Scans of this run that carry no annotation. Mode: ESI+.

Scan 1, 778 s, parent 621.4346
141.158	28
158.962	44
179.111	46
181.075	27
193.075	27
216.923	48
226.952	33
241.134	28
264.129	28
285.300	28
304.162	27
318.219	30
350.155	30
496.395	30
508.554	100
583.405	28
619.334	30
619.396	64

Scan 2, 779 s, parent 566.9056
109.104	7
123.042	12
158.964	24
226.951	100
227.954	11
268.302	6
282.316	10
283.316	10
294.943	7
297.034	6
353.176	6
363.927	9
419.301	8
530.528	10
532.868	6
563.361	7
564.375	7
565.403	8

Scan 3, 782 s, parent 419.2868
49.949	35
169.055	30
171.064	25
174.094	24
203.103	32
237.151	25
262.189	27
279.075	24
289.132	26
292.162	24
293.132	40
318.230	24
345.153	27
350.278	26
359.259	35
417.211	26
417.241	59
417.290	100

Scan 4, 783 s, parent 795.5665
222.192	28
226.950	100
243.004	27
258.278	27
288.077	30
289.108	28
311.021	34
362.921	32
368.884	29
411.270	27
416.075	27
508.548	94
509.544	46
523.597	47
561.345	27
566.896	27
574.956	27
699.485	28

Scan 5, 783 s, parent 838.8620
133.980	13
158.969	13
226.950	70
242.936	17
294.935	18
328.268	14
330.106	15
333.136	12
334.197	12
361.021	12
362.924	90
430.915	100
431.918	18
498.897	36
529.496	13
565.125	12
566.892	26
634.896	20

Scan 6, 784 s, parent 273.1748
104.990	98
123.113	72
124.997	57
131.082	89
134.107	61
135.001	80
144.089	70
145.087	94
172.988	61
175.070	85
186.126	61
204.094	94
226.159	98
244.176	100
258.147	78

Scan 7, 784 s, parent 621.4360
158.961	44
200.950	23
216.926	29
226.949	100
237.112	19
257.183	20
262.025	17
294.825	17
295.321	19
319.229	19
353.905	17
449.289	19
451.263	19
460.324	17
508.544	26
618.567	19
619.335	26
619.397	33

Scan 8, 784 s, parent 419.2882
98.033	52
134.091	45
177.096	39
177.127	42
195.072	38
213.018	46
217.040	42
232.145	40
235.093	39
247.189	42
263.083	44
281.157	40
289.217	40
331.179	52
363.259	43
401.298	53
417.301	100
417.337	47

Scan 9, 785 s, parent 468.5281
111.073	28
116.053	34
123.042	42
125.106	30
136.045	32
143.084	35
172.114	44
230.247	31
240.275	47
244.263	36
254.283	47
256.094	34
319.200	34
345.715	29
357.150	31
451.510	30
466.284	40
466.528	100

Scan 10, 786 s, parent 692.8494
91.975	18
100.955	24
158.966	35
189.094	20
195.055	19
216.919	35
218.918	23
226.952	100
227.946	19
228.990	19
240.957	18
273.102	19
284.913	25
352.888	39
425.144	19
483.360	19
651.514	20
690.437	24

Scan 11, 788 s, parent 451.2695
123.042	53
158.961	47
181.087	65
191.069	49
193.077	47
216.924	48
239.072	49
265.144	49
272.940	52
280.159	55
305.179	53
321.140	66
337.211	49
379.190	62
379.264	60
397.231	49
449.200	48
449.279	100

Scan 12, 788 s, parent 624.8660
158.966	16
216.925	26
218.919	14
226.952	100
235.098	9
238.153	10
242.928	10
278.123	10
282.326	14
307.171	9
349.216	10
352.896	9
387.149	9
471.246	10
561.298	10
621.360	10
621.428	13
622.425	32

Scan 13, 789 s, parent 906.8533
158.965	9
226.955	53
228.954	6
294.936	8
362.931	52
363.935	6
398.210	6
420.895	9
430.917	100
431.916	8
432.925	13
498.907	30
499.911	7
522.597	10
566.898	25
634.888	17
702.869	9
903.086	6

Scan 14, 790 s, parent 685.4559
132.988	26
158.965	100
218.923	28
221.081	29
226.952	80
268.971	26
299.936	28
339.014	26
389.187	32
424.896	26
429.379	27
465.009	28
518.871	27
554.799	29
670.724	33
682.439	31
683.425	36
683.535	28

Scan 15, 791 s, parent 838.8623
158.966	8
226.953	77
227.955	7
294.939	26
347.417	4
362.927	54
363.928	5
430.916	100
431.914	12
432.915	4
435.081	4
493.046	4
498.903	24
566.880	13
567.883	5
634.877	11
702.865	6
838.851	4

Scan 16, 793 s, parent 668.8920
122.925	35
158.969	39
185.135	39
186.127	47
226.952	100
229.134	32
235.166	47
254.142	42
279.151	36
362.931	80
363.928	32
386.907	32
430.915	61
436.878	37
493.865	35
498.904	38
634.886	39
667.322	36

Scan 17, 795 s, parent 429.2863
123.038	41
158.925	44
158.963	42
194.989	43
214.920	100
232.925	66
239.093	43
282.815	39
309.049	41
311.304	51
326.834	41
356.069	39
368.838	39
369.194	40
373.097	50
373.236	46
418.198	43
429.281	73

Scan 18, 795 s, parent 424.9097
95.090	26
140.148	28
155.007	49
214.916	60
215.884	26
220.935	100
232.925	79
236.913	26
289.917	33
302.929	26
306.894	27
331.214	29
337.378	29
338.216	28
344.871	33
347.183	30
364.216	30
378.743	30

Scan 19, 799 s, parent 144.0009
84.966	25
97.972	26
103.957	94
104.008	21
104.026	10
105.947	6
115.963	21
121.966	100
122.020	34
123.965	42
131.961	82
132.960	30
133.963	28
134.945	23

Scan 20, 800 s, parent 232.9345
96.925	37
98.979	34
116.941	30
118.920	33
140.918	100
141.942	40
144.084	37
152.007	35
158.930	72
171.896	43
173.932	33
184.944	41
190.947	35
194.916	47
194.950	45
210.932	36
214.042	39
219.891	32

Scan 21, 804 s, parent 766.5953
169.079	16
184.073	100
222.160	14
279.222	22
386.114	15
434.844	13
436.926	16
514.757	15
569.672	14
581.778	14
604.721	16
625.626	23
628.726	13
656.714	15
669.681	13
679.306	16
699.671	17
723.193	13

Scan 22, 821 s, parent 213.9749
90.900	33
96.942	38
100.933	38
111.084	48
112.921	55
113.966	46
114.091	13
120.952	45
136.924	100
138.838	37
138.918	51
149.940	38
163.057	43
174.980	46
192.882	36
194.911	43
197.039	54
198.046	44

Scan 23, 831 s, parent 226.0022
98.963	41
100.955	39
114.949	42
116.970	32
117.933	29
120.950	71
138.965	100
140.959	39
146.895	32
156.939	38
156.975	42
157.031	40
160.906	33
171.004	49
182.072	35
184.972	64
185.917	38
210.077	32

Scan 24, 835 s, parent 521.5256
189.012	31
195.133	38
271.130	33
273.144	100
294.825	41
299.061	27
301.140	30
339.974	34
371.277	37
401.784	25
409.831	38
417.799	25
420.798	17
444.870	25
449.859	39
455.805	20
471.740	30
496.556	12

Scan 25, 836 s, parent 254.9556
113.103	31
117.959	32
122.912	32
144.929	48
150.963	33
165.905	30
168.921	30
179.912	38
182.928	41
182.995	41
183.911	30
194.911	41
194.944	34
195.954	34
198.927	65
216.939	37
234.950	100
236.937	31

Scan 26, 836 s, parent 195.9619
106.994	33
110.952	46
120.954	62
124.009	30
130.932	36
136.920	30
138.957	89
140.969	17
154.968	41
155.137	32
156.973	62
157.961	10
166.958	36
169.081	39
174.978	100
175.160	15
175.977	24

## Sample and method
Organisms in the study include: Acropora, Porites
MS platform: maXis
Study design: Coral holobionts on remote reef islands were sampled along transects across the interface with competing algae or other corals. Samples A to E run from coral, through the interaction zone, into the competitor. The study tests how self versus non-self interactions change the coral metabolome.
Preparation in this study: Tissue discs extracted in 70% methanol/30% water; Bruker maXis qTOF, water-acetonitrile gradient with 0.1% formic acid, 0.5 ml/min, positive mode data-dependent MS/MS.
Transect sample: A
Extract: 70% methanol
Setting: Flint island
Material: coral or algae tissue disc
Method: maXis qTOF positive mode
Dataset: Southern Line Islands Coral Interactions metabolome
